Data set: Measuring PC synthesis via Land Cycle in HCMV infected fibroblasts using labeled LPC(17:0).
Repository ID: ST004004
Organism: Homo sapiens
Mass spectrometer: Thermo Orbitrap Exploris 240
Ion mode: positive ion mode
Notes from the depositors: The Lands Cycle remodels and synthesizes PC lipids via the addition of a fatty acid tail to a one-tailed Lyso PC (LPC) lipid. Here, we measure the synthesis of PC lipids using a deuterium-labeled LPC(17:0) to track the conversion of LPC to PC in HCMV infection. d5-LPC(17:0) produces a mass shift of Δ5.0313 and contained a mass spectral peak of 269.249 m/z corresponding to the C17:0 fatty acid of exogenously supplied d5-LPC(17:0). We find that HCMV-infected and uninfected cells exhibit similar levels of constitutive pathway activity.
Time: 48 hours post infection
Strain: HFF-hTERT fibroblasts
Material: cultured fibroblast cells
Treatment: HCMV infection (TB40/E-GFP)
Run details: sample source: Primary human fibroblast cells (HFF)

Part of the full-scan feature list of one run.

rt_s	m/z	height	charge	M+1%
116	206.131	9.6e4	-	-
116	337.222	7.1e4	-	-
116	271.190	6.5e4	-	-
117	500.379	2.2e5	1	28
117	281.175	2.0e5	-	-
117	277.144	1.5e5	1	18
117	368.264	1.2e5	-	-
117	770.534	1.1e5	-	-
117	247.169	9.6e4	-	-
117	291.195	8.9e4	-	-
117	321.206	8.8e4	-	-
117	1308.064	6.9e4	-	-
117	209.060	6.7e4	-	-
117	750.712	6.6e4	-	-
117	297.170	6.3e4	-	-
117	360.202	6.2e4	-	-
117	323.222	5.9e4	-	-
117	293.175	5.3e4	-	-
118	226.180	2.7e5	-	-
118	772.531	1.9e5	-	-
118	777.486	1.6e5	-	-
118	277.180	1.6e5	-	-
118	255.159	1.6e5	-	-
118	767.575	1.5e5	-	-
118	311.185	1.3e5	-	-
118	337.162	1.3e5	-	-
118	342.191	1.3e5	1	28
118	774.528	1.2e5	-	-
118	762.620	1.2e5	-	-
118	351.238	1.0e5	-	-
118	303.195	9.8e4	-	-
118	757.665	8.9e4	-	-
118	760.623	8.8e4	-	-
118	317.173	8.8e4	-	-
118	281.102	8.8e4	-	-
118	329.005	8.4e4	-	-
118	295.190	8.2e4	-	-
118	263.164	8.1e4	-	-
118	755.668	7.9e4	-	-
118	237.185	7.7e4	-	-
118	759.662	7.4e4	-	-
118	259.169	7.4e4	-	-
118	273.185	7.2e4	-	-
118	605.327	7.1e4	-	-
118	752.709	6.9e4	-	-
118	658.511	6.8e4	-	-
118	956.317	5.9e4	-	-
118	387.180	5.5e4	-	-
118	660.508	5.3e4	-	-
118	896.361	5.3e4	-	-
118	606.291	5.3e4	-	-
118	818.358	2.2e5	1	40
118	265.180	1.6e5	1	18
118	305.211	1.6e5	-	-
118	209.117	1.5e5	-	-
118	249.185	1.4e5	-	-
118	269.175	1.4e5	-	-
118	765.578	1.1e5	-	-
118	279.159	9.5e4	-	-
118	769.573	8.8e4	-	-
118	233.154	7.1e4	-	-
118	221.154	7.0e4	-	-
118	747.754	5.3e4	-	-
119	287.200	1.3e5	-	-
119	221.117	8.2e4	-	-
119	327.008	7.2e4	-	-
119	763.581	5.4e4	-	-
119	289.180	5.2e4	-	-
119	307.191	5.2e4	-	-
120	267.123	2.7e5	1	15
120	440.281	2.3e5	1	28
120	323.185	1.3e5	-	-
120	267.195	1.2e5	1	18
121	341.196	1.6e5	1	22
121	207.174	1.1e5	-	-
121	251.164	8.5e4	-	-
121	414.285	8.2e4	-	-
122	265.180	1.4e5	-	-
122	285.133	8.8e4	-	-
122	445.237	7.5e4	-	-
122	439.285	7.3e4	-	-
122	219.138	6.2e4	-	-
123	558.421	2.7e5	1	35
123	267.123	2.3e5	1	18
123	419.240	2.2e5	1	23
123	223.169	6.3e4	-	-
123	221.117	5.4e4	-	-
123	253.180	5.8e4	-	-
124	285.206	7.7e4	-	-
125	261.185	7.1e4	-	-
126	309.206	5.4e4	-	-
128	267.195	8.8e4	-	-
128	706.306	5.3e4	-	-
130	269.175	9.0e4	-	-
131	255.159	7.0e4	1	27
132	617.466	1.1e5	-	-
132	345.206	5.8e4	-	-
132	321.167	7.6e4	-	-
132	297.167	6.0e4	-	-
133	338.254	5.5e4	-	-
134	616.463	2.6e5	-	-
134	267.195	7.6e4	1	22
134	275.200	6.9e4	-	-
134	257.154	5.5e4	-	-
134	252.123	5.4e4	-	-
135	267.123	1.8e5	-	-
135	249.185	9.1e4	-	-
135	255.159	7.4e4	-	-
136	277.180	8.7e4	-	-
137	271.169	7.0e4	-	-
137	209.190	3.4e5	1	17
137	409.237	9.1e4	1	32
137	285.094	6.5e4	-	-
138	368.241	1.9e5	-	-
138	273.091	1.3e5	-	-
138	253.216	9.2e4	1	23
139	263.200	6.3e4	-	-
140	431.219	6.8e4	1	35
143	294.185	5.7e4	-	-
144	594.160	7.2e4	-	-
144	345.206	5.5e4	-	-
145	234.162	9.7e4	-	-
145	556.275	7.9e4	1	35
146	674.504	1.9e5	1	41
146	251.201	1.1e5	1	23
146	322.180	9.8e4	-	-
148	233.190	5.7e4	-	-
150	307.227	9.0e4	1	22
152	277.180	1.6e5	1	24
152	485.257	9.6e4	1	18
152	285.185	7.5e4	-	-
153	395.206	5.3e4	-	-
154	271.206	7.2e4	-	-
155	484.254	3.6e5	-	-
155	277.180	1.7e5	-	-
155	732.546	9.7e4	-	-
155	221.117	1.2e5	1	14
155	299.162	8.0e4	-	-
157	289.216	1.4e5	1	24
157	269.190	5.5e4	-	-
165	390.170	1.2e5	1	24
169	357.147	6.5e4	1	23
171	237.185	7.8e4	-	-
173	283.079	5.3e4	-	-
174	516.243	3.0e5	-	-
174	277.180	1.3e5	-	-
174	315.195	6.7e4	-	-
176	200.201	3.9e5	1	23
180	517.247	1.1e5	-	-
183	346.188	6.6e4	-	-
190	301.141	1.2e5	1	18
195	399.251	2.3e5	1	22
195	293.208	9.5e4	-	-
197	345.185	2.4e5	-	-
200	371.163	6.1e4	-	-
216	500.277	6.5e4	-	-
239	329.211	4.3e5	1	24
239	403.233	1.2e5	-	-
239	495.327	6.0e4	-	-
241	425.215	1.3e5	1	22
241	330.337	8.4e4	-	-
242	494.324	1.9e5	-	-
248	385.178	8.1e4	1	26
248	291.232	9.8e4	-	-
248	273.221	7.6e4	1	26
248	225.221	6.4e4	-	-
253	385.274	1.8e5	-	-
253	570.257	1.2e5	-	-
253	568.340	1.4e5	1	36
253	522.319	1.1e5	1	36
254	544.340	4.1e5	-	-
254	520.340	1.2e5	1	26
254	482.324	9.3e4	-	-
254	513.371	5.8e4	-	-
255	526.293	5.8e5	1	30
255	524.275	4.9e5	1	26
255	546.257	2.7e5	1	26
255	361.274	2.3e5	-	-
255	386.277	5.7e4	-	-
256	548.275	2.5e5	1	32
257	545.343	1.5e5	-	-
257	389.269	8.6e4	-	-
257	390.170	8.1e4	-	-
257	362.277	6.5e4	-	-
258	372.159	1.1e5	1	36
258	390.358	8.3e4	1	36
259	509.343	1.3e5	1	19
259	466.293	8.2e4	-	-
259	295.224	6.4e4	-	-
260	209.117	1.8e5	1	16
261	548.335	6.8e4	-	-
262	508.340	4.1e5	-	-
262	311.179	1.6e5	-	-
262	531.291	1.1e5	-	-
262	572.334	3.7e5	-	-
262	323.255	5.9e4	-	-
263	552.270	1.7e5	-	-
263	596.334	1.2e5	-	-
263	556.442	8.7e4	-	-
264	554.287	2.0e5	1	35
264	600.468	1.0e5	1	31
264	598.251	6.8e4	-	-
264	644.494	6.5e4	1	47
265	550.290	2.0e5	1	30
265	573.338	1.2e5	-	-
265	702.535	5.4e4	-	-
266	530.288	3.3e5	-	-
266	228.232	2.8e5	1	15
266	572.272	9.8e4	1	31
266	576.269	8.5e4	-	-
266	311.294	5.7e4	-	-
267	346.331	5.7e5	1	26
267	574.251	1.2e5	-	-
267	570.355	1.2e5	-	-
267	528.308	3.4e5	1	33
267	387.289	1.3e5	1	32
267	512.416	8.5e4	-	-
267	468.389	7.8e4	-	-
267	337.156	6.9e4	-	-
268	321.240	5.3e4	-	-
269	311.179	1.3e5	-	-
269	424.363	5.4e4	-	-
270	896.462	1.8e5	1	64
271	325.235	1.3e5	-	-
271	536.335	9.8e4	-	-
271	454.293	6.2e4	-	-
271	400.342	5.3e4	-	-
271	273.091	1.4e5	1	23
273	580.361	7.3e4	-	-
274	504.308	5.2e5	1	33
274	526.290	3.7e5	1	30
274	285.242	1.2e5	-	-
274	556.303	1.1e5	-	-
274	578.285	5.3e4	-	-
275	340.293	6.3e4	-	-
276	481.312	1.4e5	-	-
276	518.322	1.3e5	-	-
276	336.326	1.2e5	-	-
276	364.293	6.3e4	-	-
276	251.047	1.1e5	-	-
276	570.457	9.2e4	-	-
276	482.405	8.3e4	-	-
276	272.099	6.3e4	-	-
276	257.226	5.7e4	-	-
276	606.376	5.6e4	-	-
277	358.368	5.7e5	1	28
277	546.355	3.9e5	1	32
277	339.289	2.4e5	-	-
277	608.392	2.2e5	-	-
277	583.324	1.6e5	-	-
277	503.294	1.4e5	-	-
277	438.379	1.1e5	-	-
277	291.081	1.0e5	-	-
277	226.045	7.6e4	-	-
277	549.276	6.9e4	-	-
277	239.052	6.4e4	-	-
277	371.163	5.9e4	-	-
277	502.374	5.8e4	-	-
277	426.358	5.8e4	-	-
277	377.326	5.8e4	-	-
278	480.308	6.4e5	-	-
278	524.334	3.7e5	1	26
278	648.423	1.7e5	1	44
278	363.289	1.6e5	-	-
278	598.350	1.2e5	-	-
278	501.371	1.1e5	-	-
278	594.376	1.0e5	-	-
278	630.478	9.6e4	-	-
278	240.060	8.4e4	-	-
278	214.040	6.5e4	-	-
278	952.577	6.4e4	-	-
278	531.272	6.0e4	-	-
279	402.394	1.1e5	1	41
279	275.258	7.4e4	-	-
279	601.334	6.8e4	-	-
280	225.037	1.3e5	-	-
280	542.426	9.1e4	-	-
280	253.068	8.5e4	-	-
280	491.361	7.3e4	-	-
280	864.524	6.3e4	1	49
280	223.064	6.3e4	-	-
280	700.252	5.4e4	-	-
280	352.321	1.7e5	-	-
280	584.327	7.3e4	-	-
280	609.395	6.1e4	-	-
281	213.037	4.5e5	-	-
281	623.316	9.3e4	1	45
281	498.400	7.3e4	-	-
281	614.483	7.1e4	-	-
281	394.353	6.3e4	-	-
281	820.498	5.7e4	-	-
281	645.298	5.5e4	-	-
282	527.387	2.4e5	1	33
282	574.350	1.9e5	1	42
282	530.324	1.7e5	1	36
282	532.303	1.6e5	-	-
282	314.342	1.5e5	-	-
282	303.232	1.5e5	-	-
282	250.086	1.4e5	-	-
282	232.076	9.6e4	-	-
283	620.392	1.3e5	-	-
283	642.342	7.9e4	-	-
283	554.285	7.2e4	-	-
283	415.361	6.5e4	-	-
283	457.277	5.8e4	-	-
283	572.371	5.5e4	-	-
284	622.408	1.4e5	1	47
284	574.288	6.3e4	-	-
285	508.303	1.7e5	1	40
285	355.070	1.4e5	-	-
285	552.306	1.1e5	1	37
285	551.354	1.8e5	1	17
285	636.423	1.6e5	-	-
285	367.284	1.2e5	-	-
286	414.358	2.3e5	-	-
286	634.407	1.4e5	-	-
286	389.305	7.2e4	-	-
286	454.374	5.8e4	-	-
286	379.238	5.4e4	-	-
287	285.221	9.3e4	-	-
287	258.270	8.2e4	-	-
287	702.399	6.2e4	-	-
287	674.504	6.0e4	-	-
288	325.159	8.5e4	-	-
288	430.389	7.0e4	-	-
289	550.350	6.0e5	-	-
289	506.324	5.6e4	-	-
290	548.371	1.3e5	1	32
290	637.426	7.4e4	-	-
290	462.415	6.1e4	-	-
290	512.272	7.1e4	-	-
290	760.578	5.7e4	-	-
291	280.263	1.4e5	1	29
291	396.332	5.4e4	-	-
292	698.460	1.5e5	1	35
292	355.282	1.4e5	-	-
292	438.298	8.7e4	-	-
292	400.379	7.2e4	-	-
292	327.289	5.7e4	-	-
292	558.319	5.6e4	-	-
293	662.439	2.2e5	1	44
293	490.290	1.7e5	1	29
293	716.551	1.1e5	-	-
293	666.434	8.0e4	1	36
294	468.308	2.8e5	1	20
294	541.383	8.5e4	-	-
294	258.270	8.3e4	-	-
294	278.211	7.4e4	-	-
294	600.366	5.8e4	-	-
294	498.379	5.4e4	-	-
294	710.459	5.4e4	-	-
294	382.171	5.3e4	-	-
294	672.525	1.4e5	1	41
294	605.356	1.4e5	1	36
294	237.221	1.3e5	-	-
294	390.313	1.3e5	-	-
294	283.263	1.1e5	-	-
294	480.345	9.2e4	-	-
294	538.350	8.6e4	-	-
294	658.510	8.3e4	-	-
294	556.397	6.7e4	-	-
294	300.290	6.3e4	-	-
294	680.449	6.2e4	-	-
294	536.362	5.3e4	-	-
295	514.380	7.3e5	-	-
295	418.389	3.7e5	1	30
295	599.339	8.6e4	-	-
295	660.423	7.6e4	-	-
295	661.491	6.5e4	-	-
295	621.321	6.1e4	-	-
296	344.316	1.2e5	-	-
296	497.375	1.1e5	-	-
296	263.237	6.4e4	-	-
297	628.499	1.1e5	1	45
297	219.211	7.5e4	-	-
297	490.228	7.2e4	-	-
298	287.237	1.9e5	-	-
299	305.247	5.8e5	1	21
299	271.206	3.0e5	1	25
299	288.922	1.0e5	-	-
299	327.229	9.1e4	-	-
299	387.311	5.6e4	-	-
299	259.242	4.8e5	1	23
299	584.473	1.4e5	1	47
299	427.303	8.5e4	-	-
299	654.434	5.4e4	1	59
300	482.360	1.4e5	-	-
300	475.297	1.1e5	-	-
300	724.475	1.1e5	1	50
300	645.466	5.8e4	2	64
301	532.339	3.2e5	1	33
301	674.462	1.6e5	1	57
301	428.373	9.4e4	-	-
301	526.431	8.9e4	-	-
301	406.368	6.6e4	-	-
301	492.324	6.5e4	-	-
301	427.389	5.2e4	-	-
302	511.520	2.0e5	1	40
302	391.321	1.3e5	1	32
302	536.371	9.5e4	-	-
